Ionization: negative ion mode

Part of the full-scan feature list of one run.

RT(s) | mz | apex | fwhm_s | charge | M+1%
624 | 590.594 | 1.6e1 | 9 | - | -
624 | 234.866 | 1.2e1 | 5 | - | -
625 | 301.771 | 1.9e1 | 10 | - | -
626 | 244.848 | 2.5e1 | 13 | - | -
626 | 148.898 | 1.9e1 | 13 | - | -
628 | 270.855 | 2.8e1 | 20 | - | -
628 | 220.826 | 2.8e1 | 11 | - | -
628 | 142.892 | 2.0e1 | 9 | - | -
628 | 271.851 | 1.1e1 | 9 | - | -
628 | 250.937 | 1.0e1 | 20 | - | -
628 | 214.827 | 9.9e0 | 10 | - | -
628 | 112.982 | 6.1e0 | 6 | - | -
629 | 308.776 | 3.4e1 | 7 | - | -
629 | 302.773 | 3.2e1 | 9 | - | -
629 | 101.964 | 2.0e1 | 60 | - | -
629 | 237.866 | 1.5e1 | 5 | - | -
629 | 166.887 | 1.4e1 | 13 | - | -
630 | 418.776 | 2.5e1 | 8 | - | -
630 | 261.813 | 1.5e1 | 26 | - | -
630 | 186.888 | 1.1e1 | 4 | - | -
630 | 243.801 | 1.1e1 | 6 | - | -
630 | 129.924 | 7.1e0 | 9 | - | -
631 | 240.860 | 3.0e1 | 7 | 1 | 27
631 | 142.941 | 1.1e1 | 6 | - | -
631 | 216.819 | 9.1e0 | 11 | - | -
632 | 202.885 | 3.8e1 | 31 | - | -
632 | 429.783 | 2.9e1 | 8 | - | -
632 | 342.840 | 2.1e1 | 14 | - | -
632 | 259.815 | 2.0e1 | 14 | - | -
632 | 296.790 | 1.7e1 | 8 | - | -
632 | 542.716 | 1.1e1 | 10 | - | -
632 | 204.882 | 1.1e1 | 12 | - | -
632 | 118.927 | 8.1e0 | 8 | - | -
633 | 202.889 | 3.2e1 | 12 | - | -
633 | 240.857 | 3.2e1 | 13 | - | -
634 | 364.754 | 1.0e1 | 9 | - | -
635 | 142.889 | 2.5e1 | 47 | - | -
635 | 410.742 | 1.5e1 | 12 | - | -
635 | 104.927 | 9.0e0 | 11 | - | -
635 | 158.936 | 6.8e0 | 4 | - | -
636 | 166.885 | 2.2e1 | 8 | - | -
636 | 342.847 | 2.0e1 | 10 | - | -
636 | 527.694 | 2.0e1 | 8 | - | -
636 | 163.886 | 1.4e1 | 16 | - | -
636 | 557.633 | 1.2e1 | 7 | - | -
636 | 481.701 | 1.1e1 | 6 | - | -
636 | 637.583 | 9.1e0 | 11 | - | -
637 | 140.894 | 2.4e1 | 47 | - | -
637 | 187.882 | 1.9e1 | 15 | - | -
637 | 490.765 | 1.7e1 | 14 | - | -
637 | 180.848 | 1.2e1 | 15 | - | -
637 | 651.627 | 1.0e1 | 7 | - | -
638 | 300.780 | 3.0e1 | 20 | - | -
638 | 239.864 | 9.1e0 | 6 | - | -
639 | 302.777 | 3.3e1 | 21 | - | -
639 | 308.772 | 2.8e1 | 14 | - | -
639 | 443.686 | 1.3e1 | 7 | - | -
639 | 457.778 | 1.2e1 | 7 | - | -
639 | 296.783 | 1.2e1 | 7 | - | -
639 | 206.866 | 9.5e0 | 11 | - | -
639 | 564.706 | 8.1e0 | 8 | - | -
640 | 416.775 | 1.2e1 | 6 | - | -
640 | 427.792 | 1.2e1 | 9 | - | -
640 | 243.806 | 1.1e1 | 11 | - | -
641 | 220.820 | 1.6e1 | 11 | - | -
641 | 532.703 | 1.5e1 | 9 | - | -
641 | 403.692 | 9.4e0 | 7 | - | -
641 | 199.843 | 9.1e0 | 6 | - | -
641 | 189.846 | 9.1e0 | 9 | - | -
641 | 752.550 | 9.1e0 | 8 | - | -
642 | 174.892 | 2.0e1 | 12 | - | -
642 | 187.885 | 1.5e1 | 5 | - | -
642 | 299.776 | 1.4e1 | 6 | - | -
642 | 214.821 | 1.2e1 | 10 | - | -
642 | 317.743 | 1.2e1 | 8 | - | -
642 | 442.690 | 1.2e1 | 7 | - | -
642 | 786.595 | 5.1e0 | 8 | - | -
643 | 418.770 | 2.1e1 | 9 | - | -
643 | 184.884 | 1.9e1 | 19 | - | -
643 | 316.857 | 1.7e1 | 11 | - | -
644 | 204.880 | 1.3e1 | 5 | - | -
644 | 180.938 | 1.1e1 | 8 | - | -
644 | 201.888 | 1.0e1 | 5 | - | -
644 | 566.714 | 1.0e1 | 7 | - | -
644 | 118.924 | 9.6e0 | 13 | - | -
644 | 447.808 | 6.1e0 | 9 | - | -
645 | 304.775 | 3.1e1 | 7 | - | -
645 | 166.882 | 2.1e1 | 16 | - | -
645 | 246.928 | 1.2e1 | 12 | - | -
646 | 246.845 | 2.6e1 | 10 | - | -
646 | 320.740 | 2.5e1 | 14 | - | -
646 | 243.847 | 1.8e1 | 13 | - | -
646 | 316.754 | 1.7e1 | 11 | - | -
646 | 324.743 | 1.1e1 | 9 | - | -
646 | 136.883 | 1.1e1 | 16 | - | -
646 | 138.883 | 7.2e0 | 8 | - | -
647 | 264.812 | 1.6e1 | 6 | - | -
649 | 145.890 | 2.0e1 | 9 | - | -
649 | 234.866 | 1.1e1 | 10 | - | -
650 | 531.708 | 2.0e1 | 7 | - | -
650 | 136.887 | 1.1e1 | 11 | - | -
652 | 304.779 | 3.6e1 | 17 | - | -
652 | 270.856 | 3.3e1 | 15 | - | -
652 | 176.858 | 2.1e1 | 8 | - | -
652 | 165.895 | 9.2e0 | 7 | - | -
653 | 240.858 | 3.2e1 | 32 | - | -
653 | 310.775 | 1.7e1 | 13 | - | -
653 | 198.894 | 1.1e1 | 9 | - | -
653 | 129.929 | 1.0e1 | 16 | - | -
653 | 485.255 | 8.1e0 | 7 | - | -
654 | 143.893 | 3.1e1 | 59 | - | -
654 | 429.790 | 2.9e1 | 15 | - | -
654 | 242.851 | 2.5e1 | 7 | - | -
655 | 145.895 | 2.0e1 | 9 | - | -
655 | 445.701 | 8.1e0 | 7 | - | -
656 | 102.933 | 3.3e1 | 11 | - | -
656 | 342.842 | 2.3e1 | 9 | - | -
656 | 320.749 | 2.0e1 | 7 | - | -
656 | 245.851 | 8.4e0 | 12 | - | -
657 | 144.889 | 3.2e1 | 37 | - | -
657 | 316.760 | 1.8e1 | 5 | - | -
657 | 206.873 | 1.3e1 | 9 | - | -
657 | 299.788 | 1.2e1 | 5 | - | -
657 | 118.923 | 1.0e1 | 9 | - | -
658 | 340.852 | 2.9e1 | 8 | - | -
658 | 117.922 | 2.7e1 | 4 | - | -
658 | 308.776 | 2.6e1 | 16 | - | -
659 | 342.851 | 1.9e1 | 12 | - | -
659 | 176.887 | 1.5e1 | 7 | - | -
659 | 180.934 | 9.1e0 | 11 | - | -
659 | 104.925 | 9.1e0 | 4 | - | -
659 | 175.862 | 6.1e0 | 8 | - | -
660 | 246.851 | 1.8e1 | 4 | - | -
660 | 236.865 | 1.6e1 | 6 | - | -
660 | 188.882 | 1.3e1 | 9 | - | -
661 | 310.770 | 2.3e1 | 10 | - | -
661 | 190.884 | 2.1e1 | 21 | - | -
661 | 217.822 | 1.5e1 | 11 | - | -
661 | 187.881 | 1.4e1 | 9 | - | -
661 | 314.751 | 1.2e1 | 4 | - | -
662 | 324.744 | 1.7e1 | 12 | - | -
663 | 202.888 | 3.7e1 | 12 | - | -
663 | 137.006 | 2.3e1 | 8 | - | -
664 | 270.853 | 2.9e1 | 13 | - | -
664 | 262.809 | 2.3e1 | 11 | - | -
664 | 145.892 | 2.2e1 | 36 | - | -
664 | 220.823 | 1.8e1 | 15 | - | -
664 | 259.819 | 1.5e1 | 13 | - | -
665 | 302.776 | 2.6e1 | 5 | - | -
665 | 264.812 | 1.4e1 | 10 | - | -
666 | 144.890 | 3.1e1 | 15 | - | -
666 | 342.843 | 2.5e1 | 19 | - | -
666 | 475.791 | 1.3e1 | 9 | - | -
666 | 562.717 | 1.1e1 | 6 | - | -
666 | 242.816 | 8.5e0 | 7 | - | -
666 | 309.776 | 8.1e0 | 9 | - | -
667 | 137.003 | 2.7e1 | 35 | - | -
667 | 318.741 | 2.2e1 | 8 | - | -
668 | 303.773 | 1.7e1 | 13 | - | -
668 | 238.861 | 1.7e1 | 11 | - | -
668 | 442.698 | 1.2e1 | 12 | - | -
668 | 565.651 | 9.1e0 | 7 | - | -
669 | 344.847 | 3.4e1 | 22 | - | -
669 | 163.886 | 1.4e1 | 14 | - | -
669 | 214.819 | 1.0e1 | 4 | - | -
669 | 178.883 | 7.8e0 | 9 | - | -
670 | 308.773 | 2.3e1 | 9 | - | -
670 | 204.882 | 1.9e1 | 23 | - | -
670 | 236.871 | 1.2e1 | 10 | - | -
670 | 224.819 | 7.1e0 | 9 | - | -
671 | 320.745 | 2.0e1 | 16 | - | -
671 | 190.880 | 1.9e1 | 15 | - | -
671 | 298.782 | 1.4e1 | 10 | - | -
672 | 144.893 | 3.2e1 | 28 | - | -
672 | 184.882 | 1.8e1 | 7 | - | -
673 | 180.934 | 1.5e1 | 10 | - | -
673 | 219.821 | 1.3e1 | 12 | - | -
673 | 178.844 | 1.2e1 | 12 | - | -
673 | 252.847 | 1.1e1 | 10 | - | -
674 | 246.844 | 2.2e1 | 4 | - | -
674 | 321.745 | 1.3e1 | 17 | - | -
675 | 344.840 | 3.2e1 | 10 | - | -
675 | 187.885 | 2.2e1 | 7 | - | -
675 | 182.929 | 6.1e0 | 6 | - | -
676 | 429.787 | 2.4e1 | 12 | - | -
676 | 218.821 | 1.7e1 | 15 | - | -
676 | 201.888 | 1.7e1 | 7 | - | -
676 | 265.132 | 1.5e1 | 7 | - | -
679 | 117.926 | 1.9e1 | 18 | - | -
679 | 146.925 | 1.6e1 | 6 | - | -
679 | 118.923 | 1.5e1 | 24 | - | -
679 | 102.964 | 1.3e1 | 7 | - | -
679 | 296.865 | 8.9e0 | 8 | - | -
680 | 305.774 | 2.4e1 | 13 | - | -
680 | 309.770 | 1.7e1 | 3 | - | -
680 | 192.881 | 1.4e1 | 10 | - | -
681 | 429.794 | 3.0e1 | 20 | - | -
681 | 140.895 | 2.2e1 | 38 | - | -
681 | 457.779 | 1.5e1 | 13 | - | -
681 | 360.718 | 1.2e1 | 8 | - | -
681 | 631.578 | 8.8e0 | 7 | - | -
682 | 202.887 | 3.5e1 | 18 | - | -
682 | 206.864 | 1.2e1 | 4 | - | -
682 | 297.790 | 1.0e1 | 7 | - | -
683 | 262.806 | 2.1e1 | 7 | - | -
683 | 187.881 | 1.3e1 | 16 | - | -
683 | 198.888 | 1.2e1 | 19 | - | -
683 | 529.701 | 1.1e1 | 9 | - | -
684 | 100.930 | 3.2e1 | 41 | - | -
684 | 310.781 | 2.0e1 | 7 | - | -
685 | 146.893 | 3.9e1 | 41 | - | -
685 | 192.926 | 9.7e0 | 7 | - | -
686 | 429.788 | 3.4e1 | 6 | - | -
686 | 483.694 | 1.3e1 | 7 | - | -
686 | 562.697 | 9.1e0 | 10 | - | -
686 | 114.930 | 7.1e0 | 12 | - | -
687 | 190.883 | 2.5e1 | 16 | - | -
687 | 246.848 | 2.4e1 | 11 | - | -
688 | 174.858 | 3.6e1 | 68 | - | -
688 | 302.772 | 2.5e1 | 21 | - | -
688 | 488.768 | 1.5e1 | 7 | - | -
689 | 117.922 | 2.3e1 | 11 | - | -
689 | 322.748 | 2.3e1 | 13 | - | -
689 | 244.851 | 1.9e1 | 7 | - | -
689 | 124.963 | 5.1e0 | 7 | - | -
690 | 104.924 | 1.3e1 | 8 | - | -
691 | 306.777 | 2.1e1 | 12 | - | -
691 | 242.813 | 8.7e0 | 9 | - | -
692 | 163.883 | 1.4e1 | 15 | - | -
692 | 123.964 | 9.1e0 | 7 | - | -
693 | 240.856 | 2.7e1 | 19 | - | -
693 | 418.777 | 1.9e1 | 14 | - | -
693 | 222.823 | 1.4e1 | 9 | - | -
693 | 297.138 | 1.2e1 | 7 | - | -
693 | 239.861 | 1.0e1 | 15 | - | -
694 | 316.854 | 1.4e1 | 14 | - | -
694 | 648.600 | 8.1e0 | 10 | - | -
695 | 246.852 | 2.0e1 | 7 | - | -
695 | 117.925 | 1.8e1 | 12 | - | -
695 | 186.889 | 1.2e1 | 15 | - | -
696 | 174.856 | 3.3e1 | 9 | - | -
696 | 304.778 | 3.2e1 | 9 | - | -
696 | 201.886 | 1.7e1 | 21 | - | -
696 | 118.895 | 6.6e0 | 10 | - | -
697 | 260.818 | 2.6e1 | 5 | - | -
697 | 220.825 | 2.5e1 | 10 | - | -
697 | 142.888 | 2.0e1 | 15 | - | -
697 | 166.882 | 1.4e1 | 15 | - | -
697 | 297.144 | 1.4e1 | 15 | - | -
697 | 243.850 | 1.4e1 | 14 | - | -
697 | 475.785 | 1.1e1 | 8 | - | -
697 | 101.930 | 6.1e0 | 5 | - | -
698 | 198.888 | 1.5e1 | 7 | - | -
698 | 530.693 | 1.0e1 | 10 | - | -
698 | 478.709 | 8.1e0 | 7 | - | -
698 | 167.969 | 7.1e0 | 20 | - | -
699 | 340.852 | 3.6e1 | 20 | - | -
699 | 136.888 | 1.1e1 | 5 | - | -
701 | 102.930 | 3.2e1 | 43 | - | -
701 | 401.797 | 2.1e1 | 12 | - | -
701 | 180.934 | 1.8e1 | 13 | - | -
701 | 264.817 | 1.6e1 | 5 | - | -
701 | 430.777 | 1.3e1 | 6 | - | -
702 | 148.896 | 2.2e1 | 11 | - | -
702 | 178.843 | 2.0e1 | 13 | - | -
702 | 129.930 | 1.0e1 | 14 | - | -
703 | 118.923 | 1.5e1 | 16 | - | -
703 | 118.891 | 8.8e0 | 5 | - | -
704 | 144.889 | 3.1e1 | 26 | - | -
704 | 342.844 | 2.8e1 | 11 | - | -
704 | 117.922 | 2.0e1 | 21 | - | -
704 | 201.884 | 1.7e1 | 5 | - | -
704 | 114.929 | 1.2e1 | 8 | - | -
704 | 296.861 | 9.1e0 | 7 | - | -
705 | 300.787 | 2.3e1 | 10 | - | -
705 | 492.714 | 1.4e1 | 6 | - | -
705 | 390.790 | 1.0e1 | 12 | - | -
705 | 257.823 | 8.3e0 | 8 | - | -
705 | 528.718 | 6.1e0 | 9 | - | -
706 | 429.787 | 2.4e1 | 18 | - | -
706 | 244.851 | 1.9e1 | 6 | - | -
706 | 204.885 | 1.6e1 | 8 | - | -
706 | 297.141 | 1.0e1 | 6 | - | -
707 | 184.887 | 1.6e1 | 12 | - | -
707 | 112.981 | 1.1e1 | 57 | - | -
707 | 183.007 | 5.1e0 | 7 | - | -
708 | 186.884 | 9.6e0 | 16 | - | -
708 | 445.712 | 6.1e0 | 5 | - | -
709 | 123.966 | 8.5e0 | 14 | - | -
711 | 307.773 | 1.7e1 | 16 | - | -
711 | 114.932 | 1.4e1 | 8 | - | -
711 | 358.726 | 1.2e1 | 14 | - | -
712 | 124.959 | 6.1e0 | 7 | - | -
713 | 100.930 | 3.9e1 | 45 | - | -
713 | 158.930 | 1.2e1 | 13 | - | -
714 | 320.747 | 1.7e1 | 19 | - | -
714 | 261.805 | 1.3e1 | 14 | - | -
714 | 321.744 | 1.2e1 | 9 | - | -
714 | 142.941 | 4.1e0 | 10 | - | -
715 | 743.539 | 6.0e0 | 8 | - | -
716 | 174.858 | 2.9e1 | 18 | - | -
716 | 201.885 | 1.9e1 | 8 | - | -
716 | 485.276 | 1.5e1 | 5 | - | -
716 | 322.753 | 1.5e1 | 13 | - | -
716 | 112.984 | 1.1e1 | 11 | - | -
716 | 250.937 | 8.1e0 | 7 | - | -
716 | 224.819 | 7.1e0 | 10 | - | -
717 | 244.857 | 1.8e1 | 7 | - | -
717 | 420.768 | 1.1e1 | 6 | - | -
717 | 214.827 | 8.1e0 | 7 | - | -
717 | 601.610 | 6.1e0 | 6 | - | -
718 | 655.645 | 6.1e0 | 11 | - | -
719 | 476.707 | 1.0e1 | 11 | - | -
719 | 296.854 | 9.1e0 | 12 | - | -
719 | 182.933 | 9.1e0 | 10 | - | -
720 | 144.890 | 3.1e1 | 11 | - | -
720 | 137.004 | 2.2e1 | 39 | - | -
720 | 259.815 | 1.5e1 | 7 | - | -
720 | 317.750 | 6.1e0 | 12 | - | -
720 | 142.941 | 4.1e0 | 10 | - | -
721 | 220.819 | 2.0e1 | 9 | - | -
721 | 188.882 | 1.5e1 | 11 | - | -
721 | 723.549 | 7.1e0 | 7 | - | -
722 | 204.880 | 2.1e1 | 10 | - | -
722 | 264.806 | 1.6e1 | 10 | - | -
722 | 238.857 | 1.4e1 | 10 | - | -
722 | 364.712 | 9.1e0 | 14 | - | -
722 | 222.812 | 9.1e0 | 8 | - | -
722 | 475.785 | 8.1e0 | 7 | - | -
723 | 148.898 | 2.0e1 | 12 | - | -
723 | 418.789 | 1.5e1 | 7 | - | -
724 | 260.813 | 2.3e1 | 9 | - | -
724 | 240.861 | 2.3e1 | 5 | - | -
724 | 114.928 | 8.1e0 | 8 | - | -
724 | 651.633 | 8.0e0 | 10 | - | -
725 | 167.963 | 7.6e0 | 4 | - | -
726 | 142.890 | 2.6e1 | 21 | - | -
726 | 344.846 | 2.5e1 | 7 | - | -
726 | 140.895 | 2.2e1 | 30 | - | -
726 | 306.770 | 1.8e1 | 11 | - | -
726 | 145.894 | 1.7e1 | 48 | - | -
726 | 188.879 | 1.6e1 | 9 | - | -
726 | 176.849 | 1.5e1 | 13 | - | -
726 | 166.887 | 1.4e1 | 9 | - | -
726 | 496.726 | 1.2e1 | 11 | - | -
726 | 558.618 | 6.1e0 | 7 | - | -
727 | 201.888 | 2.0e1 | 7 | - | -
727 | 198.891 | 1.8e1 | 28 | - | -
727 | 322.744 | 1.7e1 | 11 | - | -
727 | 112.979 | 1.2e1 | 7 | - | -
727 | 666.642 | 5.1e0 | 10 | - | -
727 | 413.730 | 4.1e0 | 8 | - | -
729 | 202.889 | 3.1e1 | 10 | - | -
729 | 242.852 | 2.0e1 | 4 | - | -
729 | 146.921 | 1.4e1 | 10 | - | -
729 | 243.854 | 1.3e1 | 7 | - | -
729 | 298.864 | 1.2e1 | 7 | - | -
729 | 252.850 | 1.0e1 | 7 | - | -
729 | 248.853 | 7.4e0 | 9 | - | -
729 | 427.784 | 7.1e0 | 9 | - | -
730 | 190.883 | 2.1e1 | 8 | - | -
730 | 102.962 | 1.7e1 | 27 | - | -
730 | 129.930 | 8.1e0 | 16 | - | -
730 | 535.681 | 8.1e0 | 8 | - | -
731 | 342.847 | 2.5e1 | 17 | - | -
731 | 143.894 | 2.3e1 | 43 | - | -
731 | 503.705 | 7.1e0 | 11 | - | -
731 | 488.669 | 6.4e0 | 8 | - | -
733 | 240.857 | 2.7e1 | 6 | - | -
733 | 390.794 | 1.3e1 | 8 | - | -
733 | 239.862 | 8.1e0 | 7 | - | -
734 | 144.885 | 2.9e1 | 8 | - | -
734 | 696.531 | 1.2e1 | 8 | - | -
734 | 134.887 | 1.0e1 | 29 | - | -
735 | 117.924 | 2.3e1 | 65 | - | -
735 | 531.702 | 1.7e1 | 4 | - | -
735 | 414.760 | 7.1e0 | 6 | - | -
735 | 248.789 | 4.8e0 | 6 | - | -
735 | 886.477 | 4.1e0 | 7 | - | -
736 | 190.880 | 2.3e1 | 7 | - | -
736 | 226.816 | 1.0e1 | 11 | - | -
737 | 202.886 | 3.9e1 | 29 | - | -
737 | 430.790 | 1.2e1 | 7 | - | -
738 | 252.854 | 6.3e0 | 10 | - | -
739 | 142.891 | 2.0e1 | 13 | - | -
739 | 342.843 | 1.9e1 | 6 | - | -
739 | 457.781 | 1.4e1 | 6 | - | -
740 | 146.894 | 2.7e1 | 11 | - | -
740 | 137.004 | 2.4e1 | 81 | - | -
740 | 174.892 | 2.3e1 | 21 | - | -
740 | 256.815 | 1.5e1 | 9 | - | -
740 | 298.788 | 1.4e1 | 14 | - | -
740 | 593.609 | 6.1e0 | 11 | - | -
741 | 220.820 | 1.1e1 | 12 | - | -
741 | 317.742 | 9.1e0 | 6 | - | -
741 | 659.565 | 4.1e0 | 7 | - | -
742 | 302.781 | 1.6e1 | 14 | - | -
742 | 401.798 | 1.1e1 | 8 | - | -
742 | 158.932 | 1.1e1 | 11 | - | -
743 | 192.927 | 8.1e0 | 10 | - | -
